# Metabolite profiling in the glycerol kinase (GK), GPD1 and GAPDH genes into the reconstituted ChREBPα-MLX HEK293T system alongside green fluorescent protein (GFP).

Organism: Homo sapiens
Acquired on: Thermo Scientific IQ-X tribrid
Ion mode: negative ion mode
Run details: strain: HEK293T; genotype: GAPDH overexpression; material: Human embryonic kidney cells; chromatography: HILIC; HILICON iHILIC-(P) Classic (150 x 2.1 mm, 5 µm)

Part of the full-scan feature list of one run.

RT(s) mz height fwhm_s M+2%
472 75.022 2.2e4 4 -
472 93.035 2.1e4 9 -
472 72.970 2.1e4 6 -
472 94.030 2.0e4 6 -
472 345.034 1.7e4 7 -
472 187.025 1.4e4 14 -
472 125.900 1.4e4 9 -
472 682.127 1.3e4 7 -
472 96.046 1.3e4 6 -
472 119.035 1.3e4 10 -
472 91.022 1.3e4 4 -
472 77.970 1.1e4 9 -
474 173.009 1.0e5 6 -
474 243.099 8.2e4 7 -
474 165.019 5.2e4 22 -
474 283.105 2.1e4 13 -
474 134.895 1.9e4 10 -
474 183.974 1.4e4 6 -
474 189.040 1.4e4 12 -
474 202.036 1.4e4 6 -
475 249.985 1.7e5 6 -
475 144.067 9.9e4 9 -
475 247.094 9.4e4 7 -
475 188.056 7.3e4 7 -
475 90.986 5.7e4 7 -
475 162.041 5.2e4 9 -
475 144.030 4.5e4 9 -
475 305.045 3.4e4 13 -
475 197.013 2.8e4 6 -
475 163.007 2.4e4 6 -
475 463.096 2.1e4 4 -
475 363.098 1.7e4 7 -
475 102.038 1.6e4 7 -
477 177.040 1.3e5 9 -
477 146.028 1.1e5 9 -
477 113.024 7.2e4 9 -
477 217.083 6.5e4 8 -
477 157.014 4.8e4 7 -
477 450.173 4.1e4 11 -
477 254.698 2.7e4 6 -
477 113.038 2.1e4 6 -
478 237.055 1.7e4 8 -
478 437.961 1.5e4 9 -
478 474.083 1.1e4 6 -
480 243.027 1.9e5 9 -
480 337.093 7.0e4 9 -
480 229.029 5.7e4 9 -
480 257.091 4.4e4 11 -
480 343.091 4.2e4 8 -
480 373.084 1.7e4 8 -
480 703.225 1.5e4 6 -
480 141.049 1.5e4 9 -
480 489.142 1.3e4 9 -
481 763.246 1.2e5 8 -
481 612.170 3.3e4 8 -
481 774.262 2.6e4 8 -
481 946.312 1.8e4 6 -
481 739.216 1.7e4 6 -
481 196.926 1.6e4 12 -
483 397.114 1.8e5 8 -
483 445.091 1.4e5 8 -
483 306.051 1.3e5 9 -
483 218.035 1.3e5 9 32
483 242.080 1.2e5 9 -
483 228.064 9.5e4 9 -
483 272.090 9.2e4 9 -
483 591.196 7.7e4 8 -
483 98.974 5.6e4 9 -
483 200.069 5.4e4 11 -
483 269.089 4.6e4 8 -
483 914.322 4.0e4 6 -
483 288.084 3.8e4 6 -
483 205.035 3.6e4 11 -
483 140.012 3.2e4 8 -
483 226.049 3.2e4 9 -
483 365.125 2.6e4 8 -
483 184.038 2.6e4 9 -
483 608.212 2.6e4 6 -
483 118.952 2.5e4 14 -
483 134.925 2.5e4 17 -
483 489.117 2.4e4 6 -
483 123.993 2.3e4 11 -
483 584.167 2.2e4 8 -
483 138.980 2.1e4 12 -
483 580.180 1.9e4 6 -
483 229.059 1.9e4 9 -
483 166.015 1.8e4 9 -
483 167.035 1.7e4 9 -
483 209.070 1.6e4 9 -
483 351.109 1.6e4 8 -
483 242.944 1.5e4 8 -
483 278.047 1.5e4 9 -
483 271.106 1.3e4 11 -
483 236.030 1.2e4 8 -
483 215.046 1.2e4 7 -
483 180.952 1.2e4 11 -
483 408.130 1.2e4 6 -
484 720.204 1.5e5 7 -
484 300.049 7.9e4 11 -
484 569.128 5.5e4 6 -
484 229.083 4.6e4 12 -
484 903.270 4.1e4 6 -
484 752.194 3.9e4 6 -
484 152.996 1.8e4 12 -
484 89.021 1.6e4 13 -
486 307.115 2.0e5 9 -
486 386.062 1.6e5 7 -
486 709.151 9.7e4 7 -
486 537.138 9.1e4 7 -
486 479.128 6.7e4 7 -
486 892.217 2.8e4 6 -
487 526.086 1.7e5 6 -
487 73.029 7.5e4 11 -
487 225.099 7.0e4 9 -
487 99.009 4.1e4 11 -
487 192.988 4.1e4 8 -
487 351.006 4.0e4 4 -
487 478.090 3.4e4 8 -
487 212.962 3.4e4 8 -
487 881.164 2.7e4 6 -
487 380.976 2.2e4 6 -
487 163.025 2.0e4 8 -
487 248.984 2.0e4 8 -
487 272.955 1.2e4 9 -
489 319.043 1.6e5 6 -
489 327.029 1.1e5 6 -
489 208.962 5.1e4 8 -
489 197.003 4.4e4 8 -
489 359.168 4.2e4 9 -
489 270.931 3.0e4 6 -
489 366.965 2.8e4 6 -
489 193.035 2.6e4 21 -
489 173.540 2.4e4 8 -
489 410.027 2.4e4 8 -
489 326.033 2.3e4 6 -
489 640.142 2.3e4 6 -
489 274.980 2.2e4 8 -
489 256.969 2.0e4 8 -
489 402.072 1.5e4 6 -
489 196.038 1.5e4 8 -
490 468.129 1.8e5 8 -
490 253.050 1.2e5 8 -
490 302.056 7.2e4 6 -
490 133.014 6.4e4 8 -
490 103.040 3.1e4 9 -
490 495.042 2.4e4 6 -
490 335.079 2.2e4 6 -
490 449.080 1.9e4 8 -
492 174.088 1.8e5 8 -
492 131.083 1.4e5 8 -
492 317.028 1.3e5 8 -
492 325.014 1.4e4 8 -
493 341.004 1.4e5 11 -
493 558.064 5.9e4 8 -
493 203.067 5.6e4 11 -
493 274.104 4.0e4 9 -
493 185.057 3.0e4 11 -
495 259.022 1.4e5 9 -
495 194.997 9.9e4 11 -
495 171.041 5.2e4 8 -
495 401.015 5.2e4 9 -
495 493.026 2.9e4 6 -
496 508.986 9.5e4 6 -
496 380.945 9.1e4 6 -
496 268.916 6.7e4 7 -
496 365.999 2.3e4 7 -
496 352.057 1.7e4 8 -
496 423.030 1.7e4 9 -
496 476.074 1.3e4 8 -
496 206.947 1.3e4 6 -
498 200.986 1.3e5 6 -
498 398.955 1.3e5 6 -
498 789.139 1.1e5 7 -
498 776.071 5.0e4 6 -
498 246.968 4.9e4 6 -
498 435.145 4.2e4 6 -
498 85.029 3.6e4 9 -
498 174.947 3.0e4 6 -
498 228.957 2.9e4 7 -
498 124.040 2.8e4 15 -
498 148.040 2.6e4 13 -
498 122.025 2.5e4 13 -
498 360.016 2.0e4 11 -
498 87.045 1.7e4 15 -
498 160.949 1.6e4 34 -
498 114.058 1.4e4 7 -
498 197.097 1.3e4 16 -
498 72.970 1.3e4 13 -
498 117.075 1.3e4 12 -
499 112.986 1.8e5 13 -
499 98.025 1.8e5 12 -
499 644.029 1.7e5 7 13
499 380.026 1.6e5 7 -
499 87.009 1.4e5 12 -
499 98.967 1.3e5 12 -
499 134.047 1.3e5 15 -
499 632.070 1.2e5 7 -
499 151.518 1.2e5 7 -
499 628.055 1.1e5 7 -
499 248.957 1.1e5 7 -
499 494.046 1.0e5 7 -
499 313.044 1.0e5 6 -
499 80.965 9.9e4 9 -
499 116.960 9.3e4 10 -
499 151.521 9.2e4 7 -
499 265.148 7.7e4 9 -
499 157.062 7.1e4 25 -
499 710.047 7.1e4 7 -
499 82.030 6.0e4 10 -
499 126.031 5.7e4 12 -
499 114.902 5.7e4 15 -
499 282.038 5.7e4 7 -
499 182.997 5.7e4 9 -
499 85.004 5.3e4 10 -
499 255.233 5.0e4 19 -
499 100.040 4.8e4 12 -
499 487.099 4.8e4 7 -
499 95.980 4.6e4 12 -
499 75.009 4.3e4 10 -
499 131.035 4.2e4 15 -
499 684.051 4.2e4 7 -
499 614.060 4.1e4 7 -
499 73.029 4.0e4 9 -
499 563.068 3.9e4 7 -
499 84.009 3.8e4 10 -
499 166.054 3.7e4 21 -
499 127.015 3.4e4 21 -
499 135.045 3.3e4 9 -
499 93.035 3.2e4 9 -
499 201.017 3.2e4 7 -
499 86.025 3.1e4 10 -
499 610.065 3.1e4 7 -
499 110.025 3.0e4 12 -
499 428.026 3.0e4 4 -
499 71.014 2.9e4 9 -
499 212.075 2.7e4 10 -
499 123.045 2.6e4 9 -
499 283.264 2.6e4 10 -
499 116.900 2.5e4 9 -
499 237.124 2.4e4 24 -
499 631.073 2.3e4 9 -
499 133.052 2.3e4 10 -
499 180.066 2.3e4 12 -
499 236.077 2.3e4 7 -
499 402.995 2.3e4 7 -
499 151.768 2.2e4 7 -
499 91.040 2.2e4 12 -
499 109.041 2.1e4 9 -
499 151.772 1.8e4 7 -
499 154.975 1.8e4 10 -
499 94.030 1.8e4 13 -
499 72.009 1.7e4 10 -
499 250.972 1.7e4 9 -
499 709.050 1.7e4 7 -
499 125.036 1.7e4 13 -
499 75.633 1.7e4 7 -
499 100.004 1.7e4 7 -
499 140.046 1.6e4 15 -
499 105.019 1.4e4 15 -
499 148.044 1.4e4 10 -
499 75.634 1.4e4 7 -
499 83.014 1.4e4 12 -
499 119.035 1.4e4 7 -
499 610.039 1.3e4 7 -
499 128.072 1.3e4 9 -
499 166.975 1.3e4 21 -
499 149.994 1.3e4 39 -
499 157.051 1.3e4 15 -
499 242.151 1.2e4 13 -
499 602.145 1.2e4 9 -
499 341.109 1.2e4 9 -
499 146.025 1.2e4 15 -
499 115.076 1.2e4 10 -
499 171.139 1.2e4 13 -
499 266.967 1.2e4 6 -
499 185.112 1.1e4 15 -
499 118.992 1.1e4 12 -
499 139.897 1.1e4 10 -
501 300.049 6.4e4 9 -
501 334.125 5.0e4 7 -
501 855.064 4.3e4 6 -
501 233.078 4.2e4 10 -
501 113.055 3.9e4 16 -
501 839.090 3.3e4 6 -
501 591.061 3.1e4 4 -
501 288.006 3.0e4 10 -
501 270.812 2.6e4 16 -
501 382.042 2.2e4 9 -
501 177.040 2.1e4 10 -
501 156.066 1.7e4 12 -
501 160.025 1.6e4 9 -
501 84.045 1.4e4 12 -
501 193.338 1.2e4 6 -
501 171.103 1.2e4 10 -
502 247.984 9.4e4 10 -
502 211.025 8.5e4 9 -
502 232.010 7.9e4 10 -
502 80.963 5.6e4 9 -
502 393.094 5.2e4 9 -
502 604.130 5.2e4 7 -
502 102.970 4.7e4 7 -
502 403.053 4.2e4 7 -
502 193.015 2.3e4 7 -
502 654.081 2.2e4 6 -
502 327.950 2.0e4 7 -
502 311.977 1.4e4 6 -
504 501.030 1.3e5 6 -
504 614.088 3.3e4 6 -
504 130.999 3.0e4 9 -
504 271.984 3.0e4 7 -
504 78.963 2.7e4 7 -
504 459.020 2.6e4 7 -
504 670.055 2.5e4 6 -
504 517.112 2.2e4 10 -
504 200.947 2.2e4 6 -
504 815.165 2.1e4 6 -
504 189.040 2.0e4 10 -
504 70.233 1.4e4 6 -
505 210.008 8.5e4 9 -
505 484.074 4.4e4 7 -
507 246.062 1.3e5 8 -
507 191.020 5.7e4 12 -
507 158.082 5.4e4 7 -
507 260.089 4.8e4 13 -
507 440.047 2.2e4 6 -
507 128.037 1.6e4 19 -
508 164.986 1.3e5 8 -
508 308.005 1.1e5 8 -
508 519.041 5.9e4 6 -
508 399.009 5.6e4 5 -
508 163.025 3.4e4 8 -
508 298.070 3.1e4 6 -
508 322.045 3.0e4 12 -
508 280.104 2.5e4 8 -
508 148.991 2.0e4 6 -
508 345.961 1.4e4 5 -
508 138.980 1.4e4 8 -
508 306.067 1.4e4 8 -
510 326.989 1.5e5 6 -
510 405.982 7.1e4 6 -
510 388.065 5.4e4 5 -
510 275.125 5.1e4 8 -
510 196.895 4.4e4 6 -
510 219.062 3.4e4 9 -
510 371.015 3.1e4 6 -
510 711.116 2.8e4 6 -
510 334.974 2.4e4 5 -
510 290.088 1.5e4 8 -
510 216.981 1.4e4 6 -
511 280.035 4.9e4 12 -
511 399.046 2.4e4 6 -
511 497.101 2.3e4 8 -
511 268.983 2.2e4 21 -
511 378.012 1.4e4 8 -
513 512.822 1.5e5 8 -
513 414.846 1.3e5 8 -
513 398.886 8.1e4 9 -
513 254.913 7.2e4 9 -
513 334.879 5.5e4 8 -
513 232.902 4.1e4 14 -
513 475.989 3.8e4 9 -
513 467.091 3.2e4 8 -
513 220.884 2.7e4 9 -
513 140.917 2.7e4 9 -
513 496.863 2.6e4 9 -
513 610.799 2.6e4 8 -
513 397.890 2.0e4 8 -
513 573.966 1.7e4 8 -
514 158.925 8.2e4 11 -
514 330.879 8.0e4 9 -
514 428.856 6.7e4 9 -
514 390.900 6.6e4 8 -
514 412.882 5.0e4 11 -
514 216.928 4.1e4 15 -
514 285.019 4.0e4 12 -
514 294.927 2.9e4 9 -
514 140.977 2.8e4 14 -
514 347.040 2.7e4 9 -
514 236.903 2.2e4 9 -
514 611.144 1.8e4 34 -
514 526.832 1.6e4 8 -
514 488.877 1.6e4 8 -
514 187.001 1.6e4 11 -
514 445.016 1.5e4 6 -
514 284.022 1.2e4 9 -
516 314.905 8.5e4 11 -
516 174.947 7.9e4 20 -
516 246.073 5.0e4 11 -
516 134.943 2.6e4 9 -
516 80.963 2.6e4 9 -
516 97.974 1.8e4 12 -
516 412.869 1.6e4 7 -
516 719.952 1.2e4 7 -
517 222.062 1.7e5 9 -
517 346.056 1.3e5 7 -
517 87.009 1.2e5 10 -
517 239.077 9.1e4 9 -
517 117.019 6.6e4 10 -
517 215.033 6.0e4 9 -
517 621.975 4.7e4 7 -
